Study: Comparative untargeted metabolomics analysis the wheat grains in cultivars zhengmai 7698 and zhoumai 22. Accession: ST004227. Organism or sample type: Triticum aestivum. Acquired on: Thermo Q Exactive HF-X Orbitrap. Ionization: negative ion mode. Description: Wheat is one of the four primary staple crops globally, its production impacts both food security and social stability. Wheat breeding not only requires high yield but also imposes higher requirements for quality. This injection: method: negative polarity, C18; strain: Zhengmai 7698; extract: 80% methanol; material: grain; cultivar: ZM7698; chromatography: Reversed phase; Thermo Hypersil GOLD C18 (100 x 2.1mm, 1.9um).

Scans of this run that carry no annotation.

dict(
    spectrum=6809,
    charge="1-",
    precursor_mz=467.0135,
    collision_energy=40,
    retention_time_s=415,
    Mz=np.array([92.9952, 213.9499, 213.9760, 216.9907, 290.9893, 300.9709, 301.0109, 302.9894, 318.9993, 320.9978, 338.9938, 340.9868, 343.0013, 376.9881, 386.9926, 406.9958, 426.9979, 447.0045]),
    I=np.array([12, 100, 55, 12, 16, 17, 20, 11, 10, 13, 17, 22, 13, 12, 22, 30, 36, 39])
)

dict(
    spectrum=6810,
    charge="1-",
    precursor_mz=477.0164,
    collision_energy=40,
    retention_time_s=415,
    Mz=np.array([78.9585, 146.0949, 214.9238, 240.9889, 252.9930, 290.9876, 300.9934, 302.9903, 308.9978, 336.9960, 350.9891, 352.9882, 357.0001, 376.9947, 397.0002, 416.9974, 437.0028, 457.0056]),
    I=np.array([12, 8, 100, 9, 10, 9, 33, 8, 8, 10, 9, 11, 11, 23, 18, 20, 23, 28])
)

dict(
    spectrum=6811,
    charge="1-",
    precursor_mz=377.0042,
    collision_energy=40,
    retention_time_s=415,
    Mz=np.array([96.9600, 104.9541, 193.0849, 197.1199, 214.0846, 214.1108, 240.9928, 273.1471, 276.9923, 288.9962, 290.9858, 300.9818, 309.2072, 316.9945, 328.9915, 331.1940, 336.9998, 356.9879]),
    I=np.array([32, 69, 44, 26, 71, 77, 34, 54, 23, 34, 70, 41, 100, 50, 35, 40, 47, 99])
)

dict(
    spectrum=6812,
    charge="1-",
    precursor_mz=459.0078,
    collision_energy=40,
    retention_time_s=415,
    Mz=np.array([92.9951, 130.9924, 192.8939, 215.0929, 215.1182, 288.9948, 292.9868, 300.9939, 338.9889, 350.9949, 352.9873, 378.9882, 390.9875, 399.0036, 415.2924, 418.9961, 438.9957, 459.0060]),
    I=np.array([10, 8, 11, 90, 15, 11, 10, 30, 12, 11, 12, 20, 12, 32, 10, 19, 43, 100])
)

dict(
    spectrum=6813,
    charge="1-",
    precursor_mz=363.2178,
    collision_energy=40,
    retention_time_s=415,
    Mz=np.array([114.9874, 130.9826, 158.9778, 172.0383, 226.9664, 228.9912, 256.9876, 262.9950, 266.9889, 274.9965, 283.0027, 294.9859, 301.0056, 302.9915, 314.9918, 322.9922, 342.9942, 363.2184]),
    I=np.array([15, 31, 71, 5, 26, 8, 5, 6, 5, 7, 8, 5, 12, 28, 9, 36, 20, 100])
)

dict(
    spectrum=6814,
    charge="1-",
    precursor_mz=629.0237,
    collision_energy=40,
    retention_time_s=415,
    Mz=np.array([166.1330, 234.8175, 300.9038, 300.9717, 301.0219, 565.4124]),
    I=np.array([43, 48, 65, 100, 56, 55])
)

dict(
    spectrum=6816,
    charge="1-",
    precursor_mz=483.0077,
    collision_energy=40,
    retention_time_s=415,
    Mz=np.array([69.9537, 211.1674, 216.9910, 290.9903, 300.9916, 308.7521, 326.9897, 338.9877, 362.9916, 374.9960, 382.9970, 402.9928, 422.9994, 443.0034, 463.0070, 483.0067]),
    I=np.array([13, 15, 13, 18, 56, 14, 16, 17, 18, 15, 19, 29, 49, 43, 47, 100])
)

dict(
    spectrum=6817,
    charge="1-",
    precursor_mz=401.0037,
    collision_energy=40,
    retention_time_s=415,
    Mz=np.array([112.9858, 216.9904, 228.9910, 252.9906, 264.9926, 266.9894, 290.9898, 300.9959, 312.9943, 314.9922, 316.9889, 321.0019, 332.9977, 340.9919, 352.9855, 360.9976, 380.9976, 401.0008]),
    I=np.array([23, 10, 13, 10, 18, 10, 13, 50, 16, 18, 11, 36, 11, 45, 13, 42, 46, 100])
)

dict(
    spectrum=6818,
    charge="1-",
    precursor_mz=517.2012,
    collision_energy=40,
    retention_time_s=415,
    Mz=np.array([112.9845, 146.9619, 171.0071, 174.9565, 180.9747, 295.2316, 300.9715, 301.0113, 313.2388, 350.9967, 380.3659, 381.2259, 416.9835, 436.9936, 449.2153, 456.9974, 476.9985, 497.0157]),
    I=np.array([100, 4, 3, 5, 10, 5, 6, 6, 80, 3, 3, 73, 3, 4, 5, 4, 4, 9])
)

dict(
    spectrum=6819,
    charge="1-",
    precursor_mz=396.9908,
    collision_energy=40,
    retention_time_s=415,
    Mz=np.array([192.9305, 199.1353, 240.9924, 287.9861, 288.9956, 290.9860, 300.9999, 306.9851, 309.0002, 316.9936, 328.9911, 336.9901, 347.1555, 349.1704, 351.1850, 356.9877, 376.9956, 395.1801]),
    I=np.array([13, 17, 25, 13, 25, 54, 44, 14, 19, 17, 24, 38, 13, 56, 100, 67, 85, 13])
)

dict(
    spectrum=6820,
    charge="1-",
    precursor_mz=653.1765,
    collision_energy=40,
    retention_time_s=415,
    Mz=np.array([112.9855, 123.0151, 300.9977, 438.7794]),
    I=np.array([66, 29, 100, 32])
)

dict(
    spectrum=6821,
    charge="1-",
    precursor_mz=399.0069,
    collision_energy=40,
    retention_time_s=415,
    Mz=np.array([115.8364, 130.9932, 158.9473, 190.9938, 214.1460, 214.1707, 240.9926, 252.9913, 288.9910, 290.9919, 300.9855, 302.9896, 318.9868, 330.9915, 338.9940, 359.0011, 378.9980]),
    I=np.array([7, 9, 8, 11, 21, 100, 13, 11, 12, 46, 32, 11, 28, 12, 65, 72, 82])
)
